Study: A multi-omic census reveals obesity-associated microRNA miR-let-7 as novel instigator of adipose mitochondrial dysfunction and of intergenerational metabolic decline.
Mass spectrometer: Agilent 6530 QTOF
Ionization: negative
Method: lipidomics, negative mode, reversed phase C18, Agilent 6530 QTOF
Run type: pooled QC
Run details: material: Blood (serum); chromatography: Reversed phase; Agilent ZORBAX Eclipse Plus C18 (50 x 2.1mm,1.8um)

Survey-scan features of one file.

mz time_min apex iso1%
875.019 14.34 1.4e3 -
456.029 14.34 1.2e3 -
198.977 14.34 2.3e3 -
456.995 14.34 1.4e3 -
404.999 14.34 1.3e3 -
334.016 14.34 1.2e3 -
594.987 14.34 1.1e3 -
261.138 14.34 1.1e3 -
651.003 14.35 1.5e3 -
195.085 14.36 1.2e3 -
793.011 14.37 1.4e3 -
144.993 14.37 1.2e3 -
325.185 14.37 1.1e3 -
370.012 14.38 1.5e3 -
480.979 14.38 1.3e3 -
221.004 14.38 1.2e3 -
113.074 14.39 3.1e3 -
241.096 14.39 1.6e3 -
711.022 14.39 1.4e3 -
374.994 14.39 1.1e3 -
233.031 14.39 1.2e3 -
142.119 14.40 1.5e3 -
170.010 14.40 1.4e3 -
240.983 14.41 2.4e3 -
963.043 14.41 1.1e3 -
367.039 14.42 1.3e3 -
